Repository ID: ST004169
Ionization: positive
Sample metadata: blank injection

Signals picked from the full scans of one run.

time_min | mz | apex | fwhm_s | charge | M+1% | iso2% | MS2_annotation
10.91 | 117.066 | 1.5e5 | 8 | - | - | - |
10.97 | 83.061 | 2.0e6 | 12 | - | - | - |
11.00 | 123.040 | 2.0e5 | 47 | 1 | 14 | - |
11.00 | 141.113 | 2.0e5 | 10 | - | - | - |
11.04 | 88.076 | 6.9e5 | 33 | - | - | - |
11.14 | 141.113 | 1.9e5 | 8 | - | - | - |
11.25 | 117.066 | 1.6e5 | 8 | - | - | - |
11.38 | 90.092 | 7.7e5 | 375 | - | - | - |
11.38 | 104.071 | 1.7e5 | 22 | - | - | - | C4H10NO2+
11.41 | 139.018 | 2.9e5 | 102 | - | - | - |
11.45 | 83.061 | 2.3e6 | 27 | - | - | - |
11.45 | 130.159 | 2.2e5 | 69 | - | - | - |
11.45 | 141.113 | 2.0e5 | 15 | - | - | - |
11.48 | 95.061 | 4.4e5 | 69 | - | - | - | C5H7N2+
11.48 | 88.051 | 1.7e5 | 29 | - | - | - |
11.48 | 101.071 | 1.4e5 | 42 | - | - | - | C4H9N2O+
11.51 | 123.040 | 1.9e5 | 35 | - | - | - |
11.51 | 104.071 | 1.7e5 | 8 | - | - | - |
11.65 | 90.092 | 7.7e5 | 22 | - | - | - |
11.65 | 89.035 | 1.4e5 | 14 | - | - | - |
11.72 | 112.087 | 4.5e5 | 32 | - | - | - |
11.72 | 104.071 | 1.7e5 | 18 | - | - | - |
11.72 | 88.051 | 1.7e5 | 36 | - | - | - |
11.75 | 88.113 | 1.7e5 | 18 | - | - | - |
11.75 | 117.066 | 1.5e5 | 34 | - | - | - |
11.85 | 83.061 | 2.0e6 | 10 | - | - | - |
11.95 | 141.113 | 2.1e5 | 27 | - | - | - |
11.99 | 117.066 | 1.6e5 | 14 | - | - | - |
12.02 | 83.061 | 2.2e6 | 20 | - | - | - |
12.02 | 112.087 | 4.4e5 | 18 | - | - | - |
12.02 | 130.159 | 2.1e5 | 28 | - | - | - |
12.12 | 118.086 | 3.4e6 | 16 | - | - | - |
12.12 | 122.097 | 4.2e5 | 136 | - | - | - |
12.12 | 124.087 | 2.1e5 | 77 | - | - | - |
12.12 | 88.113 | 1.8e5 | 41 | - | - | - |
12.12 | 102.128 | 1.3e5 | 18 | - | - | - |
12.16 | 112.087 | 4.4e5 | 8 | - | - | - |
12.16 | 151.096 | 1.4e5 | 81 | - | - | - |
12.22 | 101.071 | 1.4e5 | 180 | - | - | - | C4H9N2O+
12.29 | 88.076 | 8.0e5 | 27 | - | - | - |
